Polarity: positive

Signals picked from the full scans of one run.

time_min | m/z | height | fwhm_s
14.98 | 492.459 | 2.9e1 | 6
14.98 | 621.609 | 2.0e1 | 6
14.98 | 569.598 | 1.7e1 | 8
14.98 | 142.989 | 3.8e1 | 7
14.98 | 163.992 | 2.7e1 | 3
14.98 | 646.635 | 2.7e1 | 3
14.98 | 637.640 | 1.7e1 | 8
14.99 | 536.512 | 5.2e1 | 5
14.99 | 606.588 | 4.7e1 | 9
14.99 | 590.571 | 4.2e1 | 6
14.99 | 581.594 | 3.2e1 | 5
14.99 | 549.517 | 2.5e1 | 4
14.99 | 530.480 | 2.4e1 | 3
14.99 | 563.528 | 2.2e1 | 6
14.99 | 561.527 | 1.8e1 | 4
14.99 | 625.648 | 1.5e1 | 4
14.99 | 101.964 | 1.5e1 | 9
14.99 | 110.521 | 1.3e1 | 9
14.99 | 580.208 | 1.3e1 | 3
15.00 | 539.197 | 4.3e1 | 3
15.00 | 526.529 | 3.9e1 | 3
15.00 | 537.526 | 3.1e1 | 4
15.00 | 484.487 | 3.1e1 | 14
15.00 | 644.610 | 2.8e1 | 8
15.00 | 605.586 | 2.3e1 | 10
15.01 | 532.486 | 4.9e1 | 11
15.01 | 507.274 | 4.6e1 | 5
15.01 | 582.593 | 3.6e1 | 4
15.01 | 595.601 | 2.3e1 | 6
15.01 | 103.956 | 1.8e1 | 5
15.02 | 508.486 | 6.3e1 | 21
15.02 | 311.256 | 2.5e1 | 5
15.02 | 637.647 | 1.7e1 | 4
15.03 | 186.978 | 6.9e1 | 10
15.03 | 560.520 | 4.1e1 | 5
15.03 | 588.550 | 3.5e1 | 8
15.03 | 624.640 | 3.2e1 | 16
15.03 | 559.495 | 2.3e1 | 3
15.03 | 587.546 | 1.5e1 | 5
15.03 | 659.623 | 1.5e1 | 4
15.04 | 596.598 | 3.5e1 | 5
15.04 | 224.992 | 2.6e1 | 18
15.04 | 490.434 | 2.0e1 | 5
15.04 | 494.818 | 2.0e1 | 7
15.04 | 516.453 | 2.0e1 | 7
15.04 | 688.692 | 1.6e1 | 4
15.04 | 631.605 | 1.4e1 | 7
15.04 | 313.261 | 3.4e1 | 5
15.04 | 558.491 | 2.7e1 | 3
15.04 | 178.990 | 2.3e1 | 4
15.05 | 496.484 | 5.5e1 | 6
15.05 | 629.593 | 1.5e1 | 4
15.06 | 506.469 | 5.2e1 | 5
15.06 | 142.993 | 4.9e1 | 4
15.06 | 537.522 | 2.7e1 | 3
15.06 | 591.564 | 2.3e1 | 2
15.07 | 243.886 | 6.7e1 | 22
15.07 | 115.966 | 6.2e1 | 13
15.07 | 520.481 | 5.4e1 | 8
15.07 | 466.436 | 3.2e1 | 7
15.07 | 586.533 | 3.0e1 | 12
15.07 | 565.555 | 2.8e1 | 7
15.07 | 577.543 | 2.6e1 | 8
15.07 | 607.611 | 2.3e1 | 5
15.07 | 670.641 | 1.8e1 | 5
15.07 | 668.609 | 1.7e1 | 4
15.07 | 656.612 | 1.7e1 | 7
15.08 | 145.956 | 6.6e1 | 12
15.08 | 608.613 | 5.0e1 | 16
15.08 | 482.470 | 4.9e1 | 15
15.08 | 540.554 | 4.2e1 | 6
15.08 | 593.588 | 3.0e1 | 9
15.08 | 114.015 | 2.9e1 | 9
15.08 | 413.316 | 2.7e1 | 7
15.08 | 466.277 | 2.1e1 | 5
15.08 | 542.571 | 2.0e1 | 4
15.08 | 282.902 | 1.4e1 | 3
15.08 | 601.550 | 1.4e1 | 4
15.08 | 188.975 | 1.2e1 | 7
15.09 | 539.189 | 4.9e1 | 3
15.09 | 512.513 | 4.2e1 | 7
15.09 | 480.456 | 4.1e1 | 10
15.09 | 468.452 | 3.3e1 | 10
15.09 | 605.576 | 2.4e1 | 3
15.09 | 623.641 | 2.4e1 | 5
15.09 | 481.451 | 1.8e1 | 5
15.09 | 101.010 | 3.7e1 | 9
15.09 | 117.960 | 3.2e1 | 11
15.09 | 614.555 | 2.7e1 | 4
15.09 | 658.627 | 2.6e1 | 3
15.09 | 567.573 | 2.3e1 | 6
15.09 | 642.576 | 2.1e1 | 3
15.09 | 102.507 | 1.9e1 | 22
15.09 | 603.402 | 1.6e1 | 9
15.09 | 450.399 | 1.4e1 | 4
15.10 | 508.491 | 6.8e1 | 8
15.10 | 552.540 | 6.4e1 | 5
15.10 | 494.465 | 5.0e1 | 9
15.10 | 616.580 | 3.6e1 | 6
15.10 | 492.452 | 2.9e1 | 4
15.10 | 623.626 | 2.4e1 | 5
15.10 | 633.609 | 2.0e1 | 10
15.10 | 454.438 | 1.8e1 | 4
15.10 | 569.570 | 1.4e1 | 5
15.11 | 604.572 | 5.3e1 | 5
15.11 | 313.267 | 3.5e1 | 3
15.11 | 478.439 | 2.4e1 | 10
15.11 | 511.511 | 2.1e1 | 7
15.12 | 507.262 | 5.2e1 | 10
15.12 | 588.541 | 4.6e1 | 4
15.12 | 582.597 | 3.9e1 | 4
15.12 | 466.432 | 3.1e1 | 4
15.12 | 163.992 | 2.4e1 | 5
15.12 | 682.647 | 1.4e1 | 4
15.13 | 453.788 | 3.8e1 | 4
15.13 | 660.633 | 3.3e1 | 6
15.13 | 583.584 | 2.4e1 | 3
15.13 | 584.608 | 2.3e1 | 4
15.13 | 575.544 | 2.2e1 | 11
15.13 | 570.517 | 2.0e1 | 4
15.13 | 672.631 | 1.7e1 | 3
15.14 | 535.509 | 3.6e1 | 4
15.14 | 630.596 | 3.3e1 | 8
15.14 | 577.554 | 3.2e1 | 5
15.14 | 113.518 | 1.8e1 | 18
15.14 | 101.966 | 1.7e1 | 11
15.14 | 274.900 | 1.5e1 | 3
15.15 | 115.966 | 6.5e1 | 25
15.15 | 494.473 | 5.0e1 | 9
15.15 | 509.501 | 3.1e1 | 3
15.15 | 167.987 | 1.9e1 | 4
15.15 | 244.886 | 1.8e1 | 10
15.15 | 528.546 | 1.8e1 | 4
15.15 | 484.497 | 3.3e1 | 5
15.16 | 540.543 | 6.1e1 | 7
15.16 | 482.464 | 5.1e1 | 10
15.16 | 594.602 | 5.1e1 | 13
15.16 | 142.993 | 5.0e1 | 4
15.16 | 610.621 | 4.0e1 | 3
15.16 | 558.494 | 3.5e1 | 3
15.16 | 565.545 | 3.5e1 | 6
15.16 | 146.984 | 3.5e1 | 12
15.16 | 541.194 | 3.4e1 | 5
15.16 | 660.644 | 3.3e1 | 13
15.16 | 674.641 | 2.2e1 | 7
15.16 | 490.441 | 1.7e1 | 4
15.16 | 302.907 | 1.7e1 | 4
15.16 | 702.694 | 1.7e1 | 3
15.16 | 651.655 | 1.7e1 | 5
15.17 | 284.913 | 3.3e1 | 5
15.17 | 579.567 | 3.0e1 | 12
15.17 | 100.958 | 2.7e1 | 20
15.17 | 110.521 | 1.9e1 | 4
15.17 | 306.904 | 1.3e1 | 6
15.18 | 510.499 | 6.5e1 | 12
15.18 | 512.516 | 4.9e1 | 4
15.18 | 497.489 | 2.4e1 | 4
15.18 | 466.262 | 2.0e1 | 9
15.18 | 300.899 | 2.0e1 | 5
15.18 | 505.450 | 1.6e1 | 6
15.18 | 469.455 | 1.4e1 | 6
15.19 | 165.992 | 5.6e1 | 3
15.19 | 539.198 | 4.4e1 | 7
15.19 | 498.496 | 4.3e1 | 5
15.19 | 537.183 | 3.6e1 | 6
15.19 | 628.569 | 2.6e1 | 5
15.19 | 495.485 | 2.3e1 | 4
15.20 | 648.641 | 4.1e1 | 14
15.20 | 140.960 | 2.8e1 | 3
15.20 | 672.647 | 2.7e1 | 5
15.20 | 556.472 | 2.4e1 | 4
15.20 | 178.994 | 2.1e1 | 9
15.20 | 111.278 | 1.4e1 | 3
15.20 | 528.459 | 1.4e1 | 4
15.20 | 604.583 | 5.7e1 | 7
15.20 | 634.630 | 5.0e1 | 7
15.20 | 568.582 | 4.6e1 | 7
15.20 | 527.525 | 2.5e1 | 6
15.20 | 533.491 | 2.4e1 | 3
15.20 | 694.706 | 1.5e1 | 6
15.20 | 109.517 | 1.3e1 | 8
15.21 | 506.255 | 5.0e1 | 14
15.21 | 480.453 | 4.3e1 | 31
15.21 | 492.459 | 4.3e1 | 10
15.21 | 101.009 | 3.9e1 | 9
15.21 | 551.542 | 3.2e1 | 4
15.21 | 593.576 | 3.1e1 | 4
15.21 | 136.023 | 1.9e1 | 7
15.21 | 690.678 | 1.8e1 | 6
15.21 | 625.638 | 1.7e1 | 7
15.21 | 472.497 | 1.3e1 | 5
15.22 | 117.964 | 3.2e1 | 8
15.22 | 541.185 | 3.0e1 | 10
15.22 | 645.626 | 2.2e1 | 3
15.23 | 638.644 | 3.4e1 | 4
15.23 | 658.624 | 3.3e1 | 6
15.23 | 513.513 | 2.4e1 | 7
15.23 | 495.469 | 2.1e1 | 5
15.23 | 167.992 | 1.9e1 | 6
15.23 | 643.621 | 1.6e1 | 4
